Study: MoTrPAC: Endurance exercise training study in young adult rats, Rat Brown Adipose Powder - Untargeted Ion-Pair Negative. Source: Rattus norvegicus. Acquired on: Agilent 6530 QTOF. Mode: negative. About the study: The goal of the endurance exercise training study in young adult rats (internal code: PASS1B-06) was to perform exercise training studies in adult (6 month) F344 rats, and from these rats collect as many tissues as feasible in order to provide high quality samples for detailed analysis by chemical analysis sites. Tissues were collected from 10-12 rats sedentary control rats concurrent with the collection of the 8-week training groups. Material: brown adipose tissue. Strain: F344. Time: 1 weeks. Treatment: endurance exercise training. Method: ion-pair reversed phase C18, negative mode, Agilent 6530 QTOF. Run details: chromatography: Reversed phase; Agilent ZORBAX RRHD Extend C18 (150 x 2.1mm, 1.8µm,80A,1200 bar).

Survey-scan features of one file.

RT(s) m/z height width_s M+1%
125 508.938 3.5e3 11 -
125 396.877 2.9e3 15 -
125 352.947 2.8e3 24 -
125 514.959 2.7e3 11 -
125 616.936 2.5e3 7 -
125 814.936 2.4e3 15 -
125 672.940 2.4e3 12 -
126 557.974 3.3e3 21 -
126 436.945 2.8e3 22 -
126 703.003 2.6e3 16 -
126 274.949 2.5e3 8 -
126 564.988 2.5e3 21 -
127 232.869 3.7e3 19 -
129 338.056 7.3e3 13 -
129 420.058 5.5e3 13 -
129 460.013 3.0e3 5 -
129 442.040 3.0e3 9 -
129 438.031 2.9e3 11 -
129 344.071 2.9e3 11 -
130 378.010 3.0e3 11 -
130 497.150 2.9e3 10 -
131 491.132 6.1e3 11 -
131 262.070 6.0e3 12 -
131 356.029 4.3e3 10 -
131 392.152 3.2e3 8 -
131 361.141 3.2e3 6 -
131 405.104 3.1e3 8 -
131 509.105 3.0e3 11 -
131 256.094 2.6e3 14 -
131 284.051 2.4e3 11 -
131 202.047 2.4e3 9 -
132 409.129 9.1e3 10 28
132 354.083 5.7e3 10 -
132 562.205 5.1e3 8 34
132 339.163 5.0e3 7 -
132 551.138 3.3e3 12 -
132 651.251 2.8e3 4 -
132 310.150 2.7e3 5 -
132 733.246 2.4e3 5 -
132 662.178 2.4e3 9 -
133 383.125 1.0e4 9 -
133 304.102 1.0e4 13 -
133 480.202 8.4e3 7 27
133 486.221 8.2e3 7 -
133 289.184 7.1e3 8 -
133 436.243 6.8e3 7 -
133 189.097 6.8e3 8 -
133 530.189 5.8e3 8 37
133 518.245 5.2e3 7 -
133 398.061 4.7e3 13 -
133 427.102 4.4e3 8 30
133 457.180 4.3e3 14 -
133 498.174 4.2e3 7 -
133 568.224 4.2e3 8 -
133 536.210 3.7e3 8 -
133 633.279 3.4e3 6 -
133 639.298 3.4e3 6 -
133 507.161 3.2e3 8 -
133 580.170 3.1e3 8 -
133 473.062 3.1e3 14 -
133 683.262 2.9e3 6 -
133 589.319 2.7e3 5 -
133 583.299 2.5e3 4 -
133 342.173 2.5e3 6 -
133 520.156 2.4e3 6 -
133 644.209 2.4e3 9 -
133 492.241 2.4e3 7 -
133 310.123 2.4e3 12 -
134 415.147 6.9e3 10 -
134 152.029 4.6e3 16 -
134 250.951 3.5e3 8 -
134 451.163 3.4e3 13 -
134 533.168 3.2e3 10 -
134 469.136 2.9e3 13 -
134 570.139 2.7e3 7 -
134 386.107 2.7e3 11 -
134 108.021 2.5e3 12 -
134 620.121 2.5e3 19 -
134 475.154 2.5e3 5 -
134 573.133 2.5e3 11 -
134 689.282 2.4e3 6 -
135 467.046 3.5e3 25 -
135 519.125 3.1e3 6 -
135 480.065 2.6e3 11 -
135 548.154 2.4e3 6 -
137 325.042 1.2e4 10 -
137 380.090 4.4e3 11 -
137 436.081 2.7e3 7 -
138 326.988 4.3e3 15 -
138 236.003 4.0e3 14 -
138 290.944 3.0e3 12 -
138 484.072 2.9e3 12 -
138 391.019 2.9e3 13 -
138 413.000 2.4e3 5 -
138 558.968 2.4e3 4 -
138 348.970 2.4e3 5 -
138 309.017 2.4e3 14 -
139 528.069 4.0e3 20 -
139 462.094 3.6e3 11 -
139 506.024 2.9e3 13 -
139 638.974 2.6e3 6 -
140 376.098 9.0e3 24 -
140 534.085 5.7e3 27 -
140 552.059 5.1e3 29 -
140 628.044 4.4e3 20 -
140 395.095 3.5e3 6 -
140 616.091 2.9e3 7 -
141 523.157 9.6e3 14 -
141 617.113 4.4e3 13 -
141 446.067 4.3e3 23 -
141 464.037 4.1e3 27 -
141 625.132 3.0e3 12 45
141 611.177 3.0e3 18 -
141 705.135 2.9e3 14 -
141 687.162 2.6e3 12 -
141 143.991 2.5e3 5 -
141 554.057 2.4e3 27 -
142 529.176 6.4e3 12 -
142 390.050 3.5e3 25 -
142 548.037 2.7e3 20 -
142 519.035 2.6e3 6 -
143 136.107 9.4e3 8 -
143 541.129 9.1e3 12 -
143 371.188 7.0e3 8 -
143 600.249 6.9e3 11 -
143 270.005 6.6e3 10 -
143 465.145 5.8e3 10 -
143 118.929 5.2e3 17 -
143 676.233 4.6e3 11 -
143 517.139 4.5e3 11 -
143 618.222 4.1e3 8 -
143 547.150 3.8e3 12 -
143 368.077 3.8e3 12 -
143 310.151 3.4e3 7 -
143 288.180 3.4e3 7 -
143 670.215 3.3e3 7 -
143 776.208 3.2e3 8 64
143 702.293 3.1e3 7 -
143 606.272 3.1e3 8 -
143 643.173 3.1e3 11 -
143 741.192 2.6e3 7 65
143 635.093 2.5e3 9 -
143 762.366 2.4e3 4 -
143 619.113 2.4e3 8 -
144 442.262 1.3e4 7 19
144 530.198 1.2e4 8 28
144 459.125 1.1e4 11 27
144 294.095 1.1e4 22 -
144 594.230 9.4e3 10 35
144 665.303 9.2e3 8 40
144 601.271 8.7e3 7 38
144 595.338 8.1e3 6 -
144 423.083 8.1e3 10 21
144 607.292 8.0e3 6 -
144 100.934 8.0e3 15 -
144 612.202 7.9e3 10 32
144 561.171 6.8e3 8 28
144 570.143 6.3e3 8 51
144 742.397 6.2e3 7 -
144 379.119 5.7e3 10 -
144 215.065 5.7e3 9 -
144 754.348 5.6e3 6 -
144 576.160 5.6e3 8 40
144 694.206 5.4e3 11 -
144 383.142 5.3e3 9 38
144 110.025 5.2e3 13 -
144 689.296 4.8e3 7 -
144 218.111 4.6e3 22 -
144 747.306 4.6e3 8 -
144 435.039 4.3e3 8 -
144 594.134 4.3e3 7 -
144 277.084 4.3e3 8 -
144 609.289 4.2e3 6 -
144 543.125 4.1e3 11 41
144 760.368 4.1e3 6 -
144 889.452 4.0e3 4 -
144 606.181 3.9e3 6 -
144 677.341 3.8e3 6 -
144 303.043 3.8e3 9 -
144 456.212 3.7e3 5 -
144 308.046 3.6e3 23 -
144 682.255 3.5e3 8 -
144 625.201 3.4e3 11 -
144 590.111 3.4e3 7 -
144 723.222 3.3e3 7 -
144 588.211 3.3e3 8 -
144 432.031 3.2e3 7 -
144 567.189 3.2e3 8 -
144 452.211 3.2e3 5 -
144 748.415 3.1e3 5 -
144 295.203 3.1e3 5 -
144 771.297 2.9e3 7 -
144 317.102 2.8e3 5 -
144 747.207 2.8e3 6 -
144 523.058 2.6e3 12 -
144 555.234 2.6e3 6 -
144 729.237 2.5e3 6 -
144 456.120 2.5e3 8 -
144 582.179 2.5e3 6 -
144 676.136 2.5e3 7 -
144 696.203 2.5e3 8 -
144 907.426 2.4e3 4 -
144 379.172 2.4e3 5 -
144 700.228 2.4e3 8 -
144 847.283 2.4e3 7 -
145 447.172 1.3e4 11 -
145 417.066 8.5e3 11 29
145 454.216 8.2e3 7 -
145 671.322 8.1e3 7 -
145 536.219 6.9e3 8 32
145 588.112 6.7e3 7 -
145 683.275 6.4e3 8 37
145 115.921 6.4e3 16 -
145 736.377 6.3e3 6 51
145 524.264 6.3e3 8 -
145 765.278 4.3e3 7 57
145 818.380 4.3e3 6 -
145 836.351 4.1e3 5 -
145 824.399 3.7e3 6 -
145 558.162 3.7e3 7 -
145 714.246 3.6e3 7 -
145 487.089 3.5e3 9 -
145 759.259 3.3e3 7 -
145 200.057 3.1e3 14 -
145 659.285 3.0e3 6 -
145 770.188 2.8e3 7 -
145 895.472 2.7e3 5 -
145 505.085 2.7e3 14 -
145 524.159 2.7e3 11 -
145 609.195 2.5e3 6 -
145 842.372 2.5e3 6 -
145 394.072 2.4e3 23 -
145 441.058 2.4e3 5 -
145 466.035 2.4e3 28 -
145 596.131 2.4e3 6 -
146 1035.936 8.9e3 3 -
146 119.036 8.6e3 3 -
146 1079.941 8.2e3 3 -
146 955.972 7.2e3 4 -
146 549.215 6.5e3 9 -
146 111.021 5.5e3 15 -
146 246.028 5.1e3 20 -
146 517.040 4.2e3 11 -
146 453.193 4.2e3 11 -
146 535.110 4.2e3 11 40
146 402.159 3.7e3 10 -
146 688.185 3.7e3 7 -
146 696.276 3.0e3 7 -
146 753.327 3.0e3 7 -
146 677.251 2.9e3 7 -
146 492.091 2.5e3 5 -
147 306.050 1.1e4 22 -
147 623.132 5.6e3 21 -
147 430.078 4.7e3 11 43
147 362.000 4.4e3 15 -
147 599.142 3.9e3 14 52
147 499.069 3.7e3 16 -
147 472.053 3.3e3 26 -
147 699.117 3.3e3 15 -
147 303.942 3.1e3 15 -
147 536.060 2.9e3 10 -
147 279.039 2.7e3 12 -
147 303.082 2.6e3 14 -
148 388.052 1.0e4 22 25
148 470.056 8.5e3 25 -
148 605.160 6.0e3 18 -
148 478.142 4.9e3 13 -
148 472.126 3.9e3 14 -
148 458.102 3.8e3 28 -
148 345.991 3.7e3 18 -
148 554.128 3.5e3 15 -
148 289.080 3.0e3 15 -
148 631.218 2.9e3 9 -
148 131.916 2.8e3 16 -
148 616.086 2.6e3 10 -
148 781.120 2.6e3 13 -
148 701.104 2.5e3 11 -
149 132.924 1.1e4 16 -
149 114.934 8.1e3 17 -
149 572.094 2.5e3 14 -
150 452.083 9.6e3 28 -
150 487.132 8.4e3 11 30
150 546.042 6.6e3 9 -
150 512.080 3.1e3 9 -
150 494.106 2.9e3 12 -
150 634.063 2.8e3 8 -
150 588.027 2.6e3 10 -
151 441.007 7.4e3 8 28
151 401.052 7.3e3 8 -
151 423.032 6.0e3 8 -
151 407.068 4.8e3 8 -
151 382.981 3.9e3 11 -
151 416.018 3.2e3 14 -
151 610.068 3.1e3 8 -
151 494.071 3.1e3 8 -
151 458.929 2.9e3 9 -
151 576.106 2.7e3 11 -
151 630.037 2.5e3 9 -
152 505.034 4.0e3 8 -
152 523.007 3.7e3 8 -
152 483.055 3.0e3 7 -
152 267.935 3.0e3 29 -
152 410.939 2.8e3 20 -
152 347.046 2.6e3 7 -
152 464.987 2.6e3 7 -
153 158.939 9.2e3 39 -
153 621.000 5.0e3 15 -
153 540.971 3.0e3 8 -
153 429.052 2.5e3 4 -
153 223.020 2.5e3 14 -
154 316.979 7.9e3 34 -
154 574.948 4.9e3 21 34
154 545.014 4.3e3 15 -
154 387.026 4.0e3 16 -
154 656.954 3.6e3 11 -
154 511.952 3.6e3 19 -
154 492.945 3.4e3 20 -
154 614.922 2.9e3 14 -
154 650.928 2.6e3 14 -
154 143.991 2.5e3 16 -
155 556.971 8.8e3 19 28
155 562.987 4.4e3 19 -
155 394.961 4.2e3 15 -
155 296.900 4.0e3 17 -
155 640.967 3.7e3 15 41
155 592.938 3.3e3 20 -
155 494.937 3.0e3 26 -
155 616.926 2.9e3 19 -
155 732.932 2.8e3 12 -
155 368.920 2.7e3 14 -
155 347.946 2.5e3 24 -
156 392.965 8.4e3 29 -
156 456.996 8.2e3 18 17
156 638.973 6.2e3 14 -
156 476.965 4.5e3 23 34
156 505.000 3.8e3 16 -
156 580.986 3.7e3 18 -
156 217.854 3.5e3 83 -
156 378.904 3.5e3 18 -
156 550.889 3.1e3 21 -
156 529.923 3.0e3 23 -
156 450.925 2.9e3 9 -
156 658.943 2.9e3 16 -
156 632.955 2.7e3 19 -
156 680.956 2.6e3 19 -
156 674.941 2.4e3 15 -
157 480.985 1.2e4 18 20
157 374.993 1.1e4 20 -
157 398.982 1.1e4 28 15
157 474.968 9.4e3 21 -
157 656.945 3.2e3 22 -
157 600.958 2.9e3 14 -
157 431.943 2.6e3 11 -
157 610.908 2.6e3 19 -
157 720.971 2.5e3 14 50
157 738.951 2.4e3 12 -
158 463.012 1.2e4 18 -
158 538.997 7.6e3 16 -
158 498.982 5.1e3 19 -
158 429.950 3.6e3 26 -
158 334.977 3.0e3 14 -
158 390.860 2.7e3 19 -
158 714.959 2.7e3 16 -
159 510.934 4.0e3 16 -
159 532.924 3.4e3 27 32
159 472.864 2.7e3 15 -
160 598.957 4.0e3 22 35
160 554.878 2.7e3 15 -
160 460.911 2.6e3 9 -
160 218.007 2.4e3 18 -
160 608.912 2.4e3 13 -
161 516.954 6.3e3 23 -
161 440.969 2.6e3 36 -
161 352.948 2.6e3 29 -
161 436.950 2.5e3 15 -
162 396.876 3.2e3 24 -
162 452.926 2.8e3 15 -
163 374.926 3.1e3 27 -
164 514.957 2.4e3 21 -
172 450.922 2.9e3 27 -
181 129.061 8.0e3 11 -
181 327.005 3.2e3 11 -
181 211.064 2.6e3 11 -
183 369.053 3.1e3 11 -
184 305.023 5.8e3 13 -
184 287.050 3.6e3 13 -
186 387.117 7.5e3 9 23
188 276.941 4.6e3 18 -
190 216.854 1.3e4 102 -
191 358.946 3.8e3 22 -
191 296.095 2.5e3 10 -
193 347.946 3.6e3 38 -
194 232.869 5.4e3 43 -
194 440.962 3.3e3 17 -
194 534.918 3.0e3 22 -
194 552.884 2.7e3 32 -
197 368.923 3.1e3 63 -
197 518.951 2.8e3 38 -
198 492.946 2.8e3 34 -
198 436.948 2.8e3 31 -
